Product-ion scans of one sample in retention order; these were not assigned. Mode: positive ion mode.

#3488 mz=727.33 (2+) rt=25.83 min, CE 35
mz_values = { 270.72,330.96,525.04,615.34,659.23,704.99,829.34,991.12,1123.16,1124.39 };
intensity_values = { 4,8,4,5,8,4,11,100,32,7 };

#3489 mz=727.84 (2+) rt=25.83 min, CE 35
mz_values = { 270.95,330.74,463.15,665.35,708.91,828.89,991.14,992.27,1123.06,1124.09 };
intensity_values = { 7,7,3,3,3,4,100,13,44,6 };

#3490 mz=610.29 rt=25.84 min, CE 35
mz_values = { 195.14,236.29,365.23,368.27,397.22,398.26,436.15,448.30,449.24,577.36 };
intensity_values = { 16,8,13,6,98,23,13,100,24,29 };

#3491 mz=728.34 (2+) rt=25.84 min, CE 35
mz_values = { 270.73,330.53,331.15,649.03,666.94,829.47,991.10,992.17,1123.08,1124.10 };
intensity_values = { 4,6,13,3,3,3,100,30,57,11 };

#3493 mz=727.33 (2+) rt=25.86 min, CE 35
mz_values = { 331.02,630.75,648.98,667.05,673.48,829.12,961.16,990.60,991.24,1122.95 };
intensity_values = { 14,8,7,5,4,7,3,19,100,66 };

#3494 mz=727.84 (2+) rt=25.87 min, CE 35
mz_values = { 270.93,330.84,648.95,829.17,991.10,992.28,1123.04,1123.91 };
intensity_values = { 4,12,3,4,100,9,48,3 };

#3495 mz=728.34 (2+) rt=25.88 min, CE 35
mz_values = { 210.95,270.89,330.93,648.88,829.17,991.11,992.15,1123.01,1124.16 };
intensity_values = { 2,6,15,6,4,100,17,53,9 };

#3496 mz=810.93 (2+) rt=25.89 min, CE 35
mz_values = { 666.12,679.89,680.49,722.69,736.67,737.62,788.17,1065.55,1164.64,1165.68 };
intensity_values = { 19,38,28,17,100,22,17,9,21,11 };

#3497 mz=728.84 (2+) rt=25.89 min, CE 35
mz_values = { 270.89,330.77,331.73,566.60,829.10,991.10,992.10,1123.03,1124.13,1125.11 };
intensity_values = { 10,17,5,4,5,99,100,71,57,5 };

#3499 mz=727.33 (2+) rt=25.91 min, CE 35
mz_values = { 270.78,330.92,630.99,649.12,829.04,991.09,997.76,1122.96 };
intensity_values = { 3,9,4,3,3,100,2,43 };

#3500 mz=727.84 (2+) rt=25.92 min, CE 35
mz_values = { 270.85,330.89,649.09,667.20,829.17,973.15,991.09,992.23,1123.07,1124.07 };
intensity_values = { 7,13,4,3,7,2,100,8,49,5 };

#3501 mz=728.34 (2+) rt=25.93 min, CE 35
mz_values = { 270.72,330.85,473.13,649.15,667.07,829.13,991.07,992.08,1123.10,1124.09 };
intensity_values = { 4,16,3,3,3,5,100,19,45,12 };

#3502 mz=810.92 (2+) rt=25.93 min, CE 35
mz_values = { 666.18,680.03,681.12,723.19,736.60,737.59,788.13,1164.66,1165.66,1221.63 };
intensity_values = { 13,62,14,10,100,21,15,17,14,9 };

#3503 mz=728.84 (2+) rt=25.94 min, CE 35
mz_values = { 270.68,330.87,331.99,473.07,671.33,991.04,992.18,993.28,1123.16,1124.16 };
intensity_values = { 9,23,5,3,4,100,73,9,37,27 };

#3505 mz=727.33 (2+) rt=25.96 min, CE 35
mz_values = { 270.81,303.34,330.88,665.32,708.06,829.16,991.09,992.08,1122.90,1124.09 };
intensity_values = { 4,4,14,4,5,8,100,6,43,5 };

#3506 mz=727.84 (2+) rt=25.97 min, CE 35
mz_values = { 270.84,330.78,468.04,556.12,829.23,991.09,992.21,1123.04,1124.21,1129.14 };
intensity_values = { 6,13,4,4,9,100,12,37,6,4 };

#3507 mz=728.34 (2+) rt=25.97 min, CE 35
mz_values = { 270.91,330.32,330.95,645.66,828.76,991.08,992.08,1123.10,1124.17,1129.03 };
intensity_values = { 7,5,21,5,8,100,37,42,13,8 };

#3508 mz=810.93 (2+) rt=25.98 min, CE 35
mz_values = { 666.13,679.80,680.59,722.66,736.36,737.08,788.19,1065.51,1164.66,1165.63 };
intensity_values = { 25,63,58,26,86,100,22,15,26,18 };

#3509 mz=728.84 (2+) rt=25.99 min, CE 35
mz_values = { 330.88,556.91,565.12,646.11,830.27,991.15,992.15,993.20,1123.21,1124.17 };
intensity_values = { 46,15,14,24,14,100,100,27,39,32 };

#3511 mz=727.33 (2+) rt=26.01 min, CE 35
mz_values = { 463.06,666.79,709.46,828.94,953.05,990.96,992.48,1122.45,1123.19,1128.95 };
intensity_values = { 12,12,9,27,11,100,18,13,29,20 };

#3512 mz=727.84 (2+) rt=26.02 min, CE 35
mz_values = { 270.89,330.85,437.51,645.63,665.66,829.22,991.17,992.29,1122.96,1124.03 };
intensity_values = { 22,22,11,16,16,19,100,35,48,39 };

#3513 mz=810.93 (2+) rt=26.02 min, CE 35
mz_values = { 666.55,680.08,680.89,722.65,736.66,737.46,788.19,1164.63,1165.67,1221.50 };
intensity_values = { 14,62,10,22,100,16,18,24,10,10 };

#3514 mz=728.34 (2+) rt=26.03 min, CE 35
mz_values = { 330.96,468.14,646.15,829.12,934.96,991.15,992.13,1123.10,1124.02,1128.89 };
intensity_values = { 21,12,12,17,14,100,43,32,18,23 };

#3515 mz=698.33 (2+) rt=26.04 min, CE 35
mz_values = { 229.34,421.17,439.36,535.17,598.53,599.64,679.05,975.14,976.24,1107.11 };
intensity_values = { 15,18,20,22,18,10,11,100,14,17 };

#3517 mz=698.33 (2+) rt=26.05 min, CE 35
mz_values = { 331.11,520.47,554.44,598.61,633.13,651.39,812.99,894.80,975.02,975.88 };
intensity_values = { 12,14,44,44,16,13,29,11,100,18 };

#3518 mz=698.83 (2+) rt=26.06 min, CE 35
mz_values = { 403.08,632.72,680.28,681.45,682.77,813.16,975.03,976.09,1071.17,1106.87 };
intensity_values = { 8,6,8,9,5,12,100,18,9,12 };

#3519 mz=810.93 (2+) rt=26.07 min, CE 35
mz_values = { 666.16,680.14,681.15,722.59,736.39,737.11,788.17,1164.62,1165.63,1221.61 };
intensity_values = { 28,94,16,24,79,100,27,24,18,16 };

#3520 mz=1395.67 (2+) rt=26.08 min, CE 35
mz_values = { 421.52,439.34,457.38,561.43,579.52,597.26,615.45,632.89,693.56,895.07 };
intensity_values = { 62,100,58,25,26,41,97,58,41,29 };

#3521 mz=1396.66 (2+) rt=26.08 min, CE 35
mz_values = { 421.35,439.37,457.33,597.19,615.30,616.36,895.11,1233.24,1313.75,1814.89 };
intensity_values = { 41,60,42,58,100,29,25,34,37,51 };

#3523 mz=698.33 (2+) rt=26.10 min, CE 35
mz_values = { 518.65,598.62,599.54,813.06,815.76,956.85,974.52,975.24,976.24,1107.24 };
intensity_values = { 24,27,9,17,22,10,12,100,25,14 };

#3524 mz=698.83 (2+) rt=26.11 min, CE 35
mz_values = { 289.09,421.48,518.29,573.49,599.44,615.34,813.08,975.13,976.10,1107.01 };
intensity_values = { 20,10,20,8,10,9,9,100,38,23 };

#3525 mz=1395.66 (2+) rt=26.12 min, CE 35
mz_values = { 439.31,457.27,578.32,597.29,615.25,633.37,877.33,894.89,1233.17,1314.25 };
intensity_values = { 62,90,22,100,99,18,24,39,48,22 };

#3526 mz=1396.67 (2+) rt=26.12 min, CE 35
mz_values = { 421.31,439.45,457.23,597.43,615.36,633.36,1233.39,1313.96,1314.77,1814.62 };
intensity_values = { 25,48,29,41,100,27,26,21,23,27 };

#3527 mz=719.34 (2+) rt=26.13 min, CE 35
mz_values = { 270.66,330.88,627.82,629.62,829.06,961.24,974.61,975.22,976.18,1106.95 };
intensity_values = { 9,14,11,16,35,13,27,100,11,61 };

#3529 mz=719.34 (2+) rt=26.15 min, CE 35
mz_values = { 330.82,458.76,555.32,621.04,631.22,637.20,662.46,829.09,975.02,1107.01 };
intensity_values = { 14,10,9,7,6,10,5,33,100,60 };

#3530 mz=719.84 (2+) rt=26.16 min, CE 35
mz_values = { 270.79,330.80,649.02,829.19,830.21,961.26,975.11,976.10,1107.00,1108.15 };
intensity_values = { 5,21,4,28,3,5,100,15,43,9 };

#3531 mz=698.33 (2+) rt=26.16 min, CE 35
mz_values = { 401.63,584.44,598.57,599.66,643.56,654.72,761.98,975.19,976.34,1071.40 };
intensity_values = { 14,16,71,28,18,14,15,100,34,17 };

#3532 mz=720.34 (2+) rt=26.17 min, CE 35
mz_values = { 330.93,631.26,829.08,830.02,974.56,975.18,976.17,1106.31,1107.07,1108.21 };
intensity_values = { 29,5,24,7,15,100,38,6,52,16 };

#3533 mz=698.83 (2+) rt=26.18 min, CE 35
mz_values = { 518.66,535.10,608.10,668.00,813.33,867.21,974.64,975.32,976.14,1106.68 };
intensity_values = { 25,25,18,17,19,22,28,100,25,16 };

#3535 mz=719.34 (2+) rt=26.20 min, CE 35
mz_values = { 270.71,331.16,473.22,671.19,813.19,829.12,961.07,975.00,976.12,1106.93 };
intensity_values = { 7,7,5,10,7,25,11,100,7,46 };

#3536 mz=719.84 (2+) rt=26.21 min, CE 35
mz_values = { 331.13,648.85,828.69,829.33,830.24,961.04,975.01,976.17,1106.93,1108.06 };
intensity_values = { 16,6,6,12,6,8,100,21,52,16 };

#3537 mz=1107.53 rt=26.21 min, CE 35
mz_values = { 587.17,604.98,719.18,932.37,958.31,959.33,976.22,977.29,1089.41,1090.31 };
intensity_values = { 9,8,11,12,100,25,40,8,30,7 };

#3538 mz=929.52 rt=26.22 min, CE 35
mz_values = { 405.38,423.36,424.50,441.31,581.36,582.39,599.28,600.34,731.27,782.63 };
intensity_values = { 22,100,7,29,69,6,68,6,7,7 };

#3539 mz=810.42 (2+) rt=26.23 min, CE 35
mz_values = { 665.85,666.60,679.89,680.59,722.70,736.64,737.56,788.18,1164.58,1165.53 };
intensity_values = { 12,12,44,33,14,100,20,18,19,10 };

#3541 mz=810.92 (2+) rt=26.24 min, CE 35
mz_values = { 666.09,680.09,723.03,736.42,737.12,787.95,788.58,1164.56,1165.63,1221.68 };
intensity_values = { 28,98,16,94,100,15,17,29,19,15 };

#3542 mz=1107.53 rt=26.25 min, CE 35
mz_values = { 587.05,604.93,930.32,932.34,958.29,959.24,976.24,977.27,1089.33,1090.46 };
intensity_values = { 7,6,9,10,100,24,46,8,29,8 };

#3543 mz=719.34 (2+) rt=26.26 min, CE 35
mz_values = { 489.41,559.16,576.37,595.30,621.22,630.39,700.23,829.02,975.13,1106.96 };
intensity_values = { 19,16,21,40,19,30,21,48,100,49 };

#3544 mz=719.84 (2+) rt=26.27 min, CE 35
mz_values = { 330.60,454.92,467.69,828.88,829.65,872.38,975.07,976.27,1106.67,1107.67 };
intensity_values = { 24,9,16,13,11,18,100,16,22,15 };

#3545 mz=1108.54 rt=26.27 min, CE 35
mz_values = { 587.23,736.17,932.33,958.30,959.30,960.27,976.28,977.32,1089.41,1090.40 };
intensity_values = { 10,9,10,100,50,11,58,23,32,17 };

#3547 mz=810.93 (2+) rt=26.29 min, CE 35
mz_values = { 666.60,679.83,680.58,722.63,736.66,737.67,788.09,1164.64,1165.60,1221.65 };
intensity_values = { 9,35,34,14,100,17,19,19,11,9 };

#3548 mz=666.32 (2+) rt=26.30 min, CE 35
mz_values = { 247.00,415.29,502.98,583.14,584.99,593.12,846.98,939.13,1023.45,1085.01 };
intensity_values = { 31,29,32,25,26,89,100,89,35,57 };

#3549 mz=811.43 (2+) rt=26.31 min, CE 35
mz_values = { 666.55,680.11,681.05,722.72,736.63,737.50,788.17,793.25,1164.62,1165.57 };
intensity_values = { 10,52,15,11,100,17,19,10,15,12 };

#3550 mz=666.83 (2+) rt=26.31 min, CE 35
mz_values = { 247.09,502.89,511.96,593.30,847.18,939.12,958.91,1023.15,1085.19,1086.14 };
intensity_values = { 39,82,37,100,61,71,32,42,85,44 };

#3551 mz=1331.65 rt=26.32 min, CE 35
mz_values = { 409.33,597.32,667.07,829.29,847.14,1023.23,1185.00,1186.26,1201.65,1256.80 };
intensity_values = { 17,16,19,32,17,100,27,17,53,29 };

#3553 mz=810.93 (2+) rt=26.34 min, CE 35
mz_values = { 665.83,666.60,680.08,681.06,736.67,737.50,788.12,793.27,1164.57,1165.58 };
intensity_values = { 13,14,59,16,100,26,25,13,23,16 };

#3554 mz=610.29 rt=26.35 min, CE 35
mz_values = { 195.12,365.19,368.28,396.56,397.29,398.30,436.21,448.29,449.28,577.38 };
intensity_values = { 16,17,9,9,92,28,12,100,22,21 };

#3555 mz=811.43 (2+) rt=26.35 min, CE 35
mz_values = { 666.11,680.11,681.08,722.61,736.67,737.59,788.12,793.17,1164.67,1165.66 };
intensity_values = { 14,59,11,15,100,21,19,8,24,10 };

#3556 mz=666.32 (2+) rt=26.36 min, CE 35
mz_values = { 246.95,496.68,540.51,593.18,630.75,848.22,938.59,939.46,1023.24,1085.01 };
intensity_values = { 47,43,47,71,72,55,68,45,52,100 };

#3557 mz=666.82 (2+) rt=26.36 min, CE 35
mz_values = { 415.25,503.05,512.05,565.32,593.01,594.01,601.19,847.02,939.34,1085.17 };
intensity_values = { 77,98,92,45,96,64,49,39,100,98 };

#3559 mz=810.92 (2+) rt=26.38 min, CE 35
mz_values = { 666.21,679.83,680.63,722.64,736.62,737.57,788.18,1065.53,1164.57,1165.59 };
intensity_values = { 22,39,41,17,100,20,14,10,18,15 };

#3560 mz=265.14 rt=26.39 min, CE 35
mz_values = { 247.15 };
intensity_values = { 100 };

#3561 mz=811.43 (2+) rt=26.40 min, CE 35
mz_values = { 665.84,666.58,680.09,680.94,722.39,723.20,736.64,737.60,788.20,1164.55 };
intensity_values = { 11,10,57,11,10,9,100,21,14,16 };

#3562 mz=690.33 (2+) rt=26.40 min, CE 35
mz_values = { 288.77,439.45,535.92,551.16,577.80,616.43,672.07,768.35,895.14,1222.24 };
intensity_values = { 53,59,54,49,57,54,100,62,55,47 };

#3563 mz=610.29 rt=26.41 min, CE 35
mz_values = { 195.18,236.27,365.36,396.53,397.24,398.28,436.30,448.24,449.24,577.39 };
intensity_values = { 16,9,12,10,95,26,11,100,27,22 };

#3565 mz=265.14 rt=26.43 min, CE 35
mz_values = { 247.09 };
intensity_values = { 100 };

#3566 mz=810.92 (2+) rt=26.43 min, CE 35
mz_values = { 666.17,679.83,680.56,722.62,736.40,737.11,788.33,1065.60,1164.55,1165.64 };
intensity_values = { 32,52,52,26,82,100,32,15,30,17 };

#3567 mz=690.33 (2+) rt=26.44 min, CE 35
mz_values = { 389.50,440.39,577.17,617.80,813.29,895.07,945.05,959.00,960.24,1071.82 };
intensity_values = { 29,40,41,41,26,33,29,100,34,29 };

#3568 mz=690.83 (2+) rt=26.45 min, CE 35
mz_values = { 402.97,439.32,617.72,812.45,813.33,878.09,894.93,958.37,959.38,960.42 };
intensity_values = { 18,32,20,17,62,19,19,30,100,47 };

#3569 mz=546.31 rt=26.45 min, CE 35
mz_values = { 187.31,229.27,247.22,264.99,281.94,404.92,497.82,528.35,528.98,534.40 };
intensity_values = { 8,10,47,52,74,8,14,16,100,9 };

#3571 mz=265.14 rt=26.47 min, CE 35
mz_values = { 247.07 };
intensity_values = { 100 };

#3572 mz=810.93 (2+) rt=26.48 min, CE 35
mz_values = { 665.91,666.59,680.11,681.11,736.61,737.56,787.90,1065.55,1164.62,1165.53 };
intensity_values = { 10,10,59,13,100,17,9,9,16,11 };

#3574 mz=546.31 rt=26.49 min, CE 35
mz_values = { 229.20,247.21,265.08,282.03,484.46,498.55,510.92,515.09,528.28,529.08 };
intensity_values = { 23,38,41,39,7,11,12,8,29,100 };

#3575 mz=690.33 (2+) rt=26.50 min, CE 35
mz_values = { 527.33,616.99,671.18,797.08,813.21,814.15,895.00,959.10,1070.87,1090.93 };
intensity_values = { 21,31,17,26,100,21,18,96,26,24 };

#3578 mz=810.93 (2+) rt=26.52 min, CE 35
mz_values = { 666.15,680.05,681.12,722.72,736.66,737.66,788.15,1164.60,1165.58,1221.66 };
intensity_values = { 21,65,11,16,100,14,14,20,12,9 };

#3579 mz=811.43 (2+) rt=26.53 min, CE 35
mz_values = { 666.13,680.13,681.18,722.70,736.63,737.60,788.21,1065.52,1164.57,1165.62 };
intensity_values = { 17,57,16,14,100,21,13,9,17,11 };

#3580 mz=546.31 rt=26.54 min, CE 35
mz_values = { 247.20,264.91,281.82,372.53,468.06,485.58,510.56,528.21,528.88,533.59 };
intensity_values = { 86,51,98,32,23,34,24,23,100,28 };

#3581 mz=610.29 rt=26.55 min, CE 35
mz_values = { 195.10,365.21,368.33,397.33,398.35,436.23,448.29,449.32,577.33,578.27 };
intensity_values = { 19,18,13,100,25,12,96,23,31,12 };

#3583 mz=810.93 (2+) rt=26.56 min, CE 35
mz_values = { 666.06,680.12,681.04,722.72,736.65,737.64,788.05,1164.65,1165.62,1221.62 };
intensity_values = { 17,52,14,17,100,15,12,20,13,9 };

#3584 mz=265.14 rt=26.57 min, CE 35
mz_values = { 238.02,247.12 };
intensity_values = { 3,100 };

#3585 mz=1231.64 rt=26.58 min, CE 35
mz_values = { 405.37,423.43,566.93,581.35,725.18,742.92,760.36,761.05,923.00,1085.10 };
intensity_values = { 22,70,28,63,47,22,25,20,100,86 };

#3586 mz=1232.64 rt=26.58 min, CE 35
mz_values = { 423.45,581.35,599.15,617.32,725.08,743.03,760.85,922.96,1085.15,1086.13 };
intensity_values = { 72,68,39,36,63,52,63,92,100,36 };

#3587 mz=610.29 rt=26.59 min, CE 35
mz_values = { 195.15,236.22,365.27,368.16,397.27,398.38,436.25,448.24,449.28,577.36 };
intensity_values = { 19,7,14,9,100,27,10,99,20,19 };

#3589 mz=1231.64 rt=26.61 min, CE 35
mz_values = { 405.46,423.41,566.99,581.32,617.22,725.22,742.80,761.05,923.06,1085.21 };
intensity_values = { 35,77,34,91,40,38,32,40,100,89 };

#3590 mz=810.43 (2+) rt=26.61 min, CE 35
mz_values = { 666.21,680.11,722.64,736.63,737.58,787.98,788.64,1065.61,1164.60,1165.59 };
intensity_values = { 18,69,15,100,21,11,13,11,19,13 };

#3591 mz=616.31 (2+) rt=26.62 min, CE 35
mz_values = { 284.17,372.09,452.94,453.78,462.13,535.12,543.15,584.97,747.22,923.14 };
intensity_values = { 13,14,28,12,100,34,54,11,28,42 };

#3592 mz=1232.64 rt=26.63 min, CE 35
mz_values = { 423.47,566.99,581.39,599.28,617.16,725.05,742.88,760.89,923.17,1085.19 };
intensity_values = { 71,46,78,35,39,76,42,62,88,100 };

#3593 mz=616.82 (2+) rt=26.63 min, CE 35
mz_values = { 284.35,372.12,453.16,454.11,462.23,535.01,543.27,747.23,923.14,924.11 };
intensity_values = { 14,15,35,18,100,40,82,18,39,17 };

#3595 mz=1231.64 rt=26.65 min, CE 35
mz_values = { 423.27,566.99,581.35,598.86,617.11,725.16,742.96,760.86,922.93,1085.22 };
intensity_values = { 75,32,55,28,41,49,49,66,61,100 };

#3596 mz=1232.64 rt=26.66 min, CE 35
mz_values = { 423.45,581.38,599.21,617.17,725.12,742.73,760.88,923.13,1085.18,1086.22 };
intensity_values = { 72,58,34,37,45,37,40,86,100,35 };

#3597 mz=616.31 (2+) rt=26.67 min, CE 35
mz_values = { 284.25,363.18,365.12,372.25,452.98,462.17,534.99,543.05,747.22,923.15 };
intensity_values = { 12,13,12,20,18,100,34,46,31,48 };

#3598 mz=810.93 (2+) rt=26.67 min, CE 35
mz_values = { 666.14,680.16,681.16,722.61,736.35,737.07,788.16,1065.50,1164.64,1165.63 };
intensity_values = { 24,87,19,20,89,100,31,12,27,16 };

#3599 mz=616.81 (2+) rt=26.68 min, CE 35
mz_values = { 275.25,284.16,372.07,453.20,454.47,462.02,462.79,535.17,543.14,923.13 };
intensity_values = { 20,20,32,55,22,100,32,55,76,53 };

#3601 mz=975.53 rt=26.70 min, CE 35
mz_values = { 421.42,439.32,440.24,457.25,579.41,597.31,615.21,632.96,650.88,813.17 };
intensity_values = { 28,56,6,64,11,30,100,39,9,16 };

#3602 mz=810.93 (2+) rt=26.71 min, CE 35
mz_values = { 665.83,679.78,680.54,722.49,736.35,737.06,788.14,1065.59,1164.53,1165.57 };
intensity_values = { 18,53,65,21,100,99,22,22,33,20 };

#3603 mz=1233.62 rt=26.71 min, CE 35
mz_values = { 423.38,441.04,581.32,725.15,742.85,760.45,923.12,924.02,1085.10,1086.23 };
intensity_values = { 54,30,52,53,51,29,97,33,100,49 };

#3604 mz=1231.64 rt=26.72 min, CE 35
mz_values = { 423.46,567.11,581.53,617.21,725.11,743.01,760.98,923.05,923.86,1085.00 };
intensity_values = { 36,29,50,25,20,30,22,69,16,100 };

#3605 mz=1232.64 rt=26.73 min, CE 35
mz_values = { 423.44,567.09,581.29,599.01,617.58,725.03,923.17,924.16,1085.23,1086.35 };
intensity_values = { 56,39,39,32,35,45,100,33,82,38 };

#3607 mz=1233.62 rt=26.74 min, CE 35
mz_values = { 421.64,423.58,439.42,581.42,615.35,725.19,761.01,923.34,924.09,1085.20 };
intensity_values = { 28,55,31,36,81,37,100,58,26,100 };

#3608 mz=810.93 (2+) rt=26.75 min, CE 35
mz_values = { 666.11,680.11,681.05,722.69,736.64,737.62,787.91,788.60,1164.60,1165.57 };
intensity_values = { 17,68,15,16,100,23,11,11,19,12 };

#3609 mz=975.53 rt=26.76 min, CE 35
mz_values = { 365.35,421.47,439.31,457.20,458.23,579.55,597.41,615.28,633.08,813.01 };
intensity_values = { 8,16,53,70,9,8,39,100,29,14 };

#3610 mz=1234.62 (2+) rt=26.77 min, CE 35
mz_values = { 440.42,457.34,582.55,598.18,615.23,616.39,632.96,813.00,924.18,1086.25 };
intensity_values = { 35,78,41,31,100,36,49,58,34,90 };

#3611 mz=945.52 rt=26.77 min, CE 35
mz_values = { 403.26,405.48,421.37,422.67,439.31,457.45,570.73,597.25,599.32,615.30 };
intensity_values = { 21,19,100,17,53,17,17,28,21,44 };

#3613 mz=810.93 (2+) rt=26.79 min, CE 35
mz_values = { 665.91,666.63,680.05,722.75,736.33,737.16,788.13,793.22,1164.57,1165.59 };
intensity_values = { 18,15,95,27,100,89,26,18,31,18 };

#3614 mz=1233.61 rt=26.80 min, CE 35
mz_values = { 421.68,599.45,615.23,617.44,742.71,761.16,923.14,997.14,1085.08,1085.99 };
intensity_values = { 93,50,59,65,69,71,67,45,100,61 };

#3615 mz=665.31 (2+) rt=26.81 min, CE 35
mz_values = { 247.00,487.37,563.35,580.76,592.17,845.08,937.08,938.07,1021.19,1082.87 };
intensity_values = { 17,29,16,17,18,55,100,25,28,46 };

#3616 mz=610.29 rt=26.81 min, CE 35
mz_values = { 195.16,236.16,365.17,368.13,397.24,398.31,436.19,448.23,449.26,577.36 };
intensity_values = { 16,8,14,12,100,23,15,98,26,26 };

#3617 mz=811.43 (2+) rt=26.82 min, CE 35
mz_values = { 666.12,680.12,681.10,722.71,736.64,737.58,788.15,1065.49,1164.57,1165.59 };
intensity_values = { 13,48,9,14,100,18,15,8,16,12 };

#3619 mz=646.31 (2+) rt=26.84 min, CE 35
mz_values = { 270.82,330.66,331.30,601.75,626.76,628.27,667.09,829.20,960.74,961.42 };
intensity_values = { 4,4,6,4,4,5,6,100,15,18 };

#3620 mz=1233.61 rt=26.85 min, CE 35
mz_values = { 421.37,439.35,457.22,561.47,579.39,597.21,615.36,633.34,945.23,950.62 };
intensity_values = { 63,77,60,29,28,54,100,28,54,35 };

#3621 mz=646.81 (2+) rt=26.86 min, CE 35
mz_values = { 211.04,270.93,330.75,331.57,436.25,627.39,829.09,830.12,961.09,962.16 };
intensity_values = { 4,4,16,2,2,4,100,11,42,10 };

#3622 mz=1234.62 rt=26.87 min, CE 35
mz_values = { 403.85,421.49,439.41,440.38,457.44,597.36,615.20,632.99,812.75,813.39 };
intensity_values = { 19,43,48,30,69,64,100,37,22,54 };

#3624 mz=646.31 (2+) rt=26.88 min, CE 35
mz_values = { 215.21,270.51,330.75,555.94,627.76,630.11,796.16,829.10,961.18,962.38 };
intensity_values = { 2,4,7,4,8,4,2,100,56,3 };

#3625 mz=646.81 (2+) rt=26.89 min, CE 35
mz_values = { 210.93,270.69,330.88,455.59,613.31,829.16,830.19,961.21,962.23 };
intensity_values = { 7,3,21,2,3,100,19,64,10 };

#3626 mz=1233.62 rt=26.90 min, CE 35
mz_values = { 351.43,421.50,457.21,569.74,597.37,598.63,615.27,747.43,1174.96,1195.66 };
intensity_values = { 18,16,29,16,38,19,100,20,18,15 };

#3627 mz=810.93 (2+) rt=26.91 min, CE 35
mz_values = { 666.15,680.05,681.07,722.76,736.66,737.62,788.10,1164.59,1165.64,1221.61 };
intensity_values = { 20,57,12,12,100,22,13,21,13,12 };

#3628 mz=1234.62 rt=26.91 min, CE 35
mz_values = { 421.31,439.41,457.27,579.32,597.51,615.20,632.82,813.23,910.69,945.01 };
intensity_values = { 38,77,100,51,59,78,45,60,63,68 };

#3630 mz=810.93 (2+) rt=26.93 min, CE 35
mz_values = { 665.88,680.14,681.10,722.58,736.65,737.55,787.95,788.60,1164.59,1165.64 };
intensity_values = { 10,56,11,12,100,22,10,12,18,10 };

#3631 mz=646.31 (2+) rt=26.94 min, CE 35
mz_values = { 210.84,270.77,330.96,480.33,534.34,626.97,627.60,829.09,829.87,961.23 };
intensity_values = { 10,9,16,7,8,18,9,100,7,53 };

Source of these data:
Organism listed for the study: Glycine max
Instrument: LTQ-FT (Thermo Fisher Scientific)
Run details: cultivar: Tanbakuro; tissue: green seed; organism: Glycine max
Dataset: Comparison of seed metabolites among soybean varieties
